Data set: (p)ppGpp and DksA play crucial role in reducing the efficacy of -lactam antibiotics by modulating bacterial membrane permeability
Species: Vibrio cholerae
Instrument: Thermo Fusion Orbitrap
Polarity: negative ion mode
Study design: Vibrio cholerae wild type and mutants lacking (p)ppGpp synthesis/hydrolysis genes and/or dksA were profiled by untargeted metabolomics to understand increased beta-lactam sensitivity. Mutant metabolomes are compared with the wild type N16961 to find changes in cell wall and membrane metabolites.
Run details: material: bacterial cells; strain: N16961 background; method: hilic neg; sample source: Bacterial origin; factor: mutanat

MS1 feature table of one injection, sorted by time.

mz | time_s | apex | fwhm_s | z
91.004 | 310 | 2.1e4 | 144 | -
470.335 | 310 | 1.0e4 | 9 | -
265.094 | 310 | 1.0e4 | 9 | -
390.655 | 310 | 8.2e3 | 41 | -
312.734 | 310 | 7.8e3 | 55 | -
410.624 | 310 | 7.4e3 | 36 | -
96.922 | 310 | 7.3e3 | 55 | -
388.664 | 310 | 7.1e3 | 25 | -
301.911 | 310 | 6.7e3 | 11 | -
121.944 | 310 | 6.7e3 | 23 | -
268.793 | 310 | 6.4e3 | 14 | -
218.960 | 310 | 5.6e3 | 52 | -
372.276 | 310 | 5.5e3 | 29 | -
102.056 | 310 | 5.1e3 | 11 | -
119.025 | 310 | 5.0e3 | 55 | -
124.001 | 310 | 4.8e3 | 30 | -
176.093 | 311 | 3.5e4 | 16 | -
227.140 | 311 | 2.9e4 | 9 | -
258.146 | 311 | 2.1e4 | 15 | -
165.041 | 311 | 1.4e4 | 38 | -
188.972 | 311 | 9.5e3 | 22 | -
162.077 | 311 | 9.3e3 | 16 | -
230.047 | 311 | 7.8e3 | 18 | -
224.166 | 311 | 7.6e3 | 41 | -
292.838 | 311 | 7.4e3 | 25 | -
392.653 | 311 | 7.2e3 | 43 | -
216.031 | 311 | 6.0e3 | 11 | -
104.954 | 311 | 5.6e3 | 25 | -
120.929 | 311 | 4.9e3 | 23 | -
247.041 | 313 | 4.2e4 | 14 | -
209.067 | 313 | 2.9e4 | 14 | -
246.021 | 313 | 2.8e4 | 18 | -
232.005 | 313 | 2.3e4 | 18 | -
206.002 | 313 | 2.1e4 | 13 | -
223.974 | 313 | 1.4e4 | 16 | -
227.033 | 313 | 1.3e4 | 36 | -
290.841 | 313 | 9.8e3 | 45 | -
152.048 | 313 | 8.8e3 | 16 | -
358.118 | 313 | 8.7e3 | 7 | -
240.798 | 313 | 7.8e3 | 22 | -
233.021 | 313 | 7.4e3 | 9 | -
146.966 | 313 | 6.7e3 | 20 | -
857.481 | 313 | 6.2e3 | 11 | -
207.999 | 313 | 6.0e3 | 11 | -
156.067 | 313 | 5.2e3 | 16 | -
248.995 | 313 | 5.1e3 | 11 | -
180.088 | 313 | 4.7e3 | 14 | -
328.107 | 315 | 4.4e4 | 14 | 1
221.976 | 315 | 3.8e4 | 18 | -
201.802 | 315 | 1.6e4 | 27 | -
217.119 | 315 | 1.3e4 | 9 | -
314.731 | 315 | 1.1e4 | 25 | -
314.726 | 315 | 1.1e4 | 43 | -
311.100 | 315 | 1.0e4 | 14 | -
238.801 | 315 | 9.4e3 | 18 | -
310.994 | 315 | 7.2e3 | 32 | -
375.070 | 315 | 7.1e3 | 18 | -
296.760 | 315 | 6.9e3 | 16 | -
316.728 | 315 | 6.6e3 | 22 | -
169.087 | 315 | 6.3e3 | 11 | -
193.816 | 315 | 5.6e3 | 29 | -
375.249 | 315 | 5.5e3 | 39 | -
320.747 | 315 | 5.2e3 | 14 | -
330.123 | 317 | 2.9e4 | 7 | -
272.063 | 317 | 8.4e3 | 13 | -
261.979 | 317 | 6.1e3 | 30 | -
328.125 | 317 | 5.8e3 | 7 | -
178.943 | 317 | 5.3e3 | 36 | -
262.846 | 317 | 4.8e3 | 9 | -
244.068 | 319 | 2.5e4 | 11 | -
299.011 | 319 | 1.8e4 | 13 | -
372.944 | 319 | 9.5e3 | 9 | -
272.874 | 319 | 5.8e3 | 18 | -
241.093 | 319 | 5.8e3 | 12 | -
359.716 | 319 | 5.7e3 | 25 | -
160.061 | 319 | 5.5e3 | 20 | -
136.863 | 319 | 4.9e3 | 11 | -
123.056 | 319 | 4.8e3 | 16 | -
358.198 | 320 | 1.8e4 | 11 | -
324.914 | 320 | 9.0e3 | 45 | -
992.550 | 320 | 7.2e3 | 16 | 2
253.093 | 320 | 6.4e3 | 18 | -
191.056 | 320 | 6.2e3 | 38 | -
261.893 | 320 | 4.8e3 | 9 | -
297.083 | 322 | 2.4e4 | 9 | -
986.478 | 322 | 8.8e3 | 12 | 2
943.465 | 322 | 8.6e3 | 14 | -
212.981 | 324 | 2.9e4 | 11 | -
977.497 | 324 | 2.4e4 | 12 | 2
172.962 | 324 | 2.2e4 | 7 | -
190.933 | 324 | 2.0e4 | 9 | -
262.869 | 324 | 1.6e4 | 7 | -
198.965 | 324 | 1.4e4 | 9 | -
187.109 | 324 | 1.4e4 | 9 | -
300.825 | 324 | 1.2e4 | 9 | -
226.892 | 324 | 1.2e4 | 7 | -
277.842 | 324 | 1.0e4 | 7 | -
197.007 | 324 | 1.0e4 | 7 | -
302.822 | 324 | 1.0e4 | 7 | -
264.866 | 324 | 9.3e3 | 7 | -
150.980 | 324 | 8.0e3 | 7 | -
374.758 | 324 | 6.3e3 | 7 | -
244.130 | 324 | 6.1e3 | 14 | -
95.014 | 324 | 5.8e3 | 16 | -
358.739 | 324 | 5.0e3 | 25 | -
131.035 | 326 | 4.2e4 | 20 | -
923.000 | 326 | 3.6e4 | 11 | 2
218.067 | 326 | 2.4e4 | 7 | -
237.091 | 326 | 2.4e4 | 7 | -
888.969 | 326 | 2.0e4 | 12 | 2
477.173 | 326 | 1.3e4 | 7 | -
966.516 | 326 | 9.9e3 | 18 | 2
190.004 | 326 | 9.5e3 | 14 | -
169.877 | 326 | 6.7e3 | 80 | -
176.843 | 326 | 5.0e3 | 41 | -
146.082 | 328 | 4.8e4 | 14 | -
214.049 | 328 | 2.5e4 | 14 | -
276.989 | 328 | 2.1e4 | 9 | -
296.135 | 328 | 2.0e4 | 11 | -
326.110 | 328 | 1.8e4 | 16 | -
500.658 | 328 | 1.2e4 | 14 | 2
125.024 | 328 | 1.1e4 | 18 | -
189.088 | 328 | 1.1e4 | 12 | -
326.146 | 328 | 1.1e4 | 11 | -
314.885 | 328 | 9.8e3 | 36 | -
200.033 | 328 | 9.8e3 | 12 | -
943.967 | 328 | 8.9e3 | 14 | 2
323.039 | 328 | 8.3e3 | 18 | -
260.980 | 328 | 7.7e3 | 18 | -
509.663 | 328 | 7.5e3 | 27 | -
499.650 | 328 | 6.4e3 | 23 | -
219.978 | 328 | 5.2e3 | 25 | -
198.075 | 328 | 5.1e3 | 11 | -
192.001 | 328 | 5.1e3 | 9 | -
890.455 | 328 | 4.8e3 | 14 | -
359.120 | 329 | 3.2e4 | 14 | -
216.051 | 329 | 1.9e4 | 14 | -
745.503 | 329 | 1.6e4 | 20 | -
240.952 | 329 | 1.5e4 | 20 | -
364.895 | 329 | 1.3e4 | 12 | -
304.857 | 329 | 1.3e4 | 28 | -
282.809 | 329 | 1.1e4 | 43 | -
386.943 | 329 | 1.1e4 | 14 | -
328.901 | 329 | 1.1e4 | 14 | -
143.915 | 329 | 1.1e4 | 43 | -
216.908 | 329 | 1.1e4 | 20 | -
338.929 | 329 | 1.1e4 | 23 | -
258.982 | 329 | 7.9e3 | 20 | -
269.088 | 329 | 7.7e3 | 7 | -
388.940 | 329 | 7.2e3 | 11 | -
277.033 | 329 | 6.4e3 | 14 | -
340.767 | 329 | 6.3e3 | 30 | -
401.865 | 329 | 6.2e3 | 7 | -
354.744 | 329 | 5.6e3 | 34 | -
284.806 | 329 | 5.5e3 | 14 | -
232.921 | 329 | 5.0e3 | 9 | -
727.884 | 329 | 4.9e3 | 16 | -
360.130 | 331 | 5.0e4 | 11 | 1
256.059 | 331 | 4.7e4 | 11 | -
242.052 | 331 | 4.5e4 | 21 | 1
87.009 | 331 | 3.6e4 | 23 | -
278.044 | 331 | 2.7e4 | 12 | -
182.834 | 331 | 2.5e4 | 45 | -
337.055 | 331 | 2.0e4 | 14 | -
85.029 | 331 | 2.0e4 | 21 | -
213.017 | 331 | 1.6e4 | 18 | -
149.045 | 331 | 1.6e4 | 16 | -
222.062 | 331 | 1.5e4 | 18 | -
288.965 | 331 | 1.5e4 | 14 | -
159.030 | 331 | 1.4e4 | 5 | -
367.106 | 331 | 1.3e4 | 11 | -
280.812 | 331 | 1.2e4 | 32 | -
264.028 | 331 | 1.1e4 | 12 | -
218.022 | 331 | 9.6e3 | 11 | -
313.010 | 331 | 9.2e3 | 16 | -
306.854 | 331 | 9.0e3 | 21 | -
410.987 | 331 | 8.7e3 | 16 | -
356.742 | 331 | 8.1e3 | 30 | -
403.862 | 331 | 7.8e3 | 12 | -
329.929 | 331 | 7.7e3 | 12 | -
215.072 | 331 | 7.7e3 | 14 | -
206.879 | 331 | 7.5e3 | 25 | -
168.858 | 331 | 6.7e3 | 43 | -
238.025 | 331 | 6.7e3 | 9 | -
361.173 | 331 | 6.2e3 | 7 | -
264.838 | 331 | 5.5e3 | 11 | -
156.067 | 331 | 5.4e3 | 12 | -
288.882 | 331 | 5.1e3 | 21 | -
421.016 | 331 | 5.0e3 | 9 | -
83.014 | 331 | 5.0e3 | 11 | -
316.882 | 331 | 4.9e3 | 36 | -
426.878 | 331 | 4.9e3 | 7 | -
208.876 | 331 | 4.9e3 | 21 | -
253.999 | 333 | 4.9e4 | 12 | 1
267.074 | 333 | 4.1e4 | 14 | 1
195.051 | 333 | 2.4e4 | 14 | -
205.083 | 333 | 2.1e4 | 9 | -
203.056 | 333 | 1.8e4 | 7 | -
339.141 | 333 | 1.8e4 | 7 | -
135.031 | 333 | 1.8e4 | 25 | -
192.959 | 333 | 1.5e4 | 50 | -
362.898 | 333 | 1.4e4 | 12 | -
327.932 | 333 | 1.3e4 | 11 | -
254.968 | 333 | 1.3e4 | 35 | -
230.923 | 333 | 1.1e4 | 20 | -
213.125 | 333 | 1.1e4 | 9 | -
274.094 | 333 | 1.1e4 | 16 | -
303.050 | 333 | 1.1e4 | 9 | -
136.863 | 333 | 8.7e3 | 16 | -
168.914 | 333 | 8.7e3 | 48 | -
124.040 | 333 | 6.9e3 | 169 | -
144.038 | 333 | 6.8e3 | 12 | -
221.067 | 333 | 5.3e3 | 23 | -
138.971 | 333 | 5.1e3 | 7 | -
166.860 | 333 | 4.8e3 | 46 | -
266.835 | 333 | 4.8e3 | 30 | -
318.976 | 335 | 4.7e4 | 9 | -
115.076 | 335 | 4.2e4 | 94 | -
201.026 | 335 | 4.0e4 | 57 | 1
203.104 | 335 | 2.5e4 | 7 | -
344.183 | 335 | 2.0e4 | 9 | -
394.906 | 335 | 1.5e4 | 14 | -
186.829 | 335 | 9.1e3 | 41 | -
380.787 | 335 | 7.6e3 | 28 | -
378.228 | 335 | 6.7e3 | 46 | -
164.035 | 335 | 5.1e3 | 21 | -
719.488 | 336 | 4.5e4 | 18 | 1
202.987 | 336 | 4.5e4 | 59 | -
134.943 | 336 | 2.6e4 | 59 | -
320.973 | 336 | 1.8e4 | 9 | -
392.908 | 336 | 1.7e4 | 9 | -
343.020 | 336 | 1.4e4 | 9 | -
466.841 | 336 | 1.3e4 | 7 | -
143.978 | 336 | 1.2e4 | 52 | -
212.033 | 336 | 1.1e4 | 11 | -
170.046 | 336 | 9.7e3 | 7 | -
303.002 | 336 | 7.9e3 | 7 | -
256.156 | 336 | 6.9e3 | 11 | -
285.271 | 336 | 6.3e3 | 9 | -
103.040 | 336 | 6.0e3 | 34 | -
170.911 | 336 | 5.7e3 | 43 | -
92.928 | 338 | 4.9e4 | 35 | -
234.976 | 338 | 3.1e4 | 62 | -
201.802 | 338 | 2.9e4 | 11 | -
193.816 | 338 | 1.4e4 | 14 | -
314.731 | 338 | 1.1e4 | 21 | -
314.980 | 338 | 7.5e3 | 27 | -
372.689 | 338 | 6.5e3 | 16 | -
180.088 | 338 | 5.4e3 | 21 | -
300.754 | 338 | 5.3e3 | 16 | -
121.944 | 338 | 5.0e3 | 16 | -
145.014 | 340 | 2.2e4 | 12 | -
236.971 | 340 | 1.4e4 | 59 | -
131.071 | 340 | 1.1e4 | 108 | -
169.877 | 340 | 7.7e3 | 23 | -
352.945 | 340 | 5.8e3 | 28 | -
127.015 | 340 | 5.6e3 | 70 | -
296.760 | 340 | 5.4e3 | 16 | -
320.833 | 342 | 2.0e4 | 11 | -
206.947 | 342 | 1.9e4 | 14 | -
244.083 | 342 | 1.8e4 | 9 | -
246.900 | 342 | 1.6e4 | 12 | -
661.788 | 342 | 1.6e4 | 12 | 2
228.929 | 342 | 1.5e4 | 14 | -
302.861 | 342 | 1.1e4 | 11 | -
130.051 | 342 | 1.1e4 | 18 | -
254.932 | 342 | 1.1e4 | 9 | -
285.929 | 342 | 8.8e3 | 11 | -
378.790 | 342 | 8.8e3 | 23 | -
298.757 | 342 | 7.5e3 | 23 | -
354.812 | 342 | 6.2e3 | 9 | -
185.082 | 342 | 6.0e3 | 64 | -
330.167 | 342 | 5.9e3 | 19 | -
352.909 | 342 | 5.9e3 | 7 | -
470.695 | 342 | 5.9e3 | 9 | -
304.992 | 344 | 4.1e4 | 7 | -
244.903 | 344 | 3.8e4 | 14 | -
200.056 | 344 | 2.8e4 | 9 | -
318.835 | 344 | 2.5e4 | 12 | -
268.947 | 344 | 2.4e4 | 16 | -
394.765 | 344 | 1.6e4 | 9 | -
141.056 | 344 | 1.4e4 | 9 | -
392.768 | 344 | 1.4e4 | 12 | -
185.046 | 344 | 1.3e4 | 7 | -
97.066 | 344 | 9.3e3 | 9 | -
342.948 | 344 | 8.9e3 | 9 | -
376.794 | 344 | 8.6e3 | 12 | -
190.973 | 344 | 7.9e3 | 14 | -
452.724 | 344 | 7.8e3 | 9 | -
322.744 | 344 | 7.2e3 | 18 | -
542.631 | 344 | 6.9e3 | 12 | -
396.763 | 344 | 6.1e3 | 14 | -
322.830 | 344 | 6.0e3 | 11 | -
208.944 | 344 | 5.9e3 | 12 | -
466.701 | 344 | 5.9e3 | 12 | -
366.924 | 344 | 5.3e3 | 11 | -
261.055 | 345 | 4.7e4 | 9 | -
156.030 | 345 | 1.6e4 | 18 | -
589.284 | 345 | 1.1e4 | 7 | -
342.880 | 345 | 8.8e3 | 14 | -
199.134 | 345 | 8.5e3 | 128 | -
252.973 | 345 | 7.5e3 | 14 | -
238.801 | 345 | 7.1e3 | 21 | -
183.103 | 345 | 6.6e3 | 68 | -
173.082 | 345 | 5.6e3 | 41 | -
396.677 | 345 | 5.3e3 | 19 | -
362.820 | 345 | 5.1e3 | 16 | -
322.801 | 345 | 4.8e3 | 14 | -
134.894 | 347 | 4.9e4 | 11 | -
144.973 | 347 | 2.6e4 | 73 | -
295.034 | 347 | 2.0e4 | 7 | -
331.011 | 347 | 1.6e4 | 5 | -
368.967 | 347 | 1.6e4 | 9 | -
239.067 | 347 | 1.2e4 | 12 | -
110.985 | 347 | 7.6e3 | 9 | -
370.964 | 347 | 7.3e3 | 9 | -
159.992 | 347 | 6.6e3 | 32 | -
360.823 | 347 | 6.4e3 | 16 | -
442.899 | 347 | 4.9e3 | 9 | -
128.004 | 347 | 4.7e3 | 25 | -
191.067 | 349 | 1.9e4 | 7 | -
320.747 | 349 | 8.8e3 | 12 | -
616.295 | 349 | 8.7e3 | 9 | -
240.798 | 349 | 7.7e3 | 23 | -
338.775 | 349 | 5.8e3 | 19 | -
280.888 | 349 | 5.6e3 | 9 | -
248.812 | 349 | 5.2e3 | 16 | -
264.843 | 349 | 5.0e3 | 18 | -
127.040 | 349 | 4.8e3 | 30 | -
98.967 | 351 | 3.7e4 | 27 | -
346.162 | 351 | 7.8e3 | 16 | -
316.728 | 351 | 6.7e3 | 21 | -
388.664 | 351 | 6.6e3 | 16 | -
384.867 | 351 | 6.5e3 | 14 | -
442.769 | 351 | 6.3e3 | 11 | -
296.919 | 351 | 5.8e3 | 25 | -
420.721 | 351 | 5.0e3 | 14 | -
370.833 | 351 | 4.9e3 | 14 | -
458.226 | 351 | 4.8e3 | 12 | -
188.056 | 352 | 4.7e4 | 7 | -
784.150 | 352 | 3.7e4 | 9 | 1
116.972 | 352 | 3.3e4 | 52 | -
142.020 | 352 | 2.2e4 | 37 | -
205.083 | 352 | 1.7e4 | 9 | -
174.992 | 352 | 1.6e4 | 30 | -
215.937 | 352 | 1.6e4 | 18 | -
118.969 | 352 | 1.3e4 | 30 | -
270.859 | 352 | 1.3e4 | 12 | -
548.307 | 352 | 9.8e3 | 7 | -
159.965 | 352 | 7.9e3 | 21 | -
262.846 | 352 | 7.0e3 | 27 | -
310.935 | 352 | 6.8e3 | 18 | -
171.066 | 352 | 6.0e3 | 61 | -
277.087 | 352 | 5.7e3 | 16 | -
352.862 | 352 | 5.4e3 | 18 | -
330.815 | 352 | 4.7e3 | 11 | -
403.556 | 354 | 1.9e4 | 11 | -
189.088 | 354 | 8.8e3 | 12 | -
113.061 | 354 | 6.0e3 | 27 | -
112.040 | 354 | 5.3e3 | 25 | -
95.025 | 354 | 4.9e3 | 21 | -
143.021 | 354 | 4.8e3 | 14 | -
259.932 | 356 | 1.8e4 | 12 | -
425.569 | 356 | 1.3e4 | 9 | -
302.136 | 356 | 5.3e3 | 16 | -
500.090 | 358 | 4.5e4 | 11 | -
390.993 | 358 | 4.4e4 | 11 | -
701.073 | 358 | 4.0e4 | 7 | 1
243.062 | 358 | 3.9e4 | 7 | -
723.056 | 358 | 3.2e4 | 7 | -
576.002 | 358 | 3.1e4 | 7 | -
766.109 | 358 | 2.9e4 | 9 | -
591.976 | 358 | 2.9e4 | 7 | -
270.073 | 358 | 2.7e4 | 12 | -
354.994 | 358 | 2.2e4 | 14 | -
761.012 | 358 | 1.6e4 | 11 | -
539.266 | 358 | 1.3e4 | 9 | -
132.608 | 358 | 1.3e4 | 9 | -
331.948 | 358 | 1.2e4 | 9 | -
741.027 | 358 | 1.2e4 | 7 | -
399.047 | 358 | 1.1e4 | 9 | -
448.202 | 358 | 1.1e4 | 9 | -
132.924 | 358 | 1.0e4 | 7 | -
356.993 | 358 | 1.0e4 | 12 | -
133.422 | 358 | 9.4e3 | 9 | -
245.078 | 358 | 9.2e3 | 11 | -
332.147 | 358 | 9.2e3 | 11 | -
243.015 | 358 | 7.2e3 | 7 | -
373.173 | 358 | 7.0e3 | 11 | -
168.028 | 359 | 5.5e4 | 14 | -
716.052 | 359 | 5.5e4 | 7 | -
191.067 | 359 | 5.1e4 | 7 | -
205.055 | 359 | 4.4e4 | 14 | -
234.062 | 359 | 4.2e4 | 9 | -
739.030 | 359 | 4.2e4 | 7 | -
72.993 | 359 | 4.2e4 | 12 | -
352.997 | 359 | 3.2e4 | 18 | -
195.051 | 359 | 2.6e4 | 14 | -
218.067 | 359 | 2.5e4 | 12 | -
244.014 | 359 | 2.3e4 | 12 | -
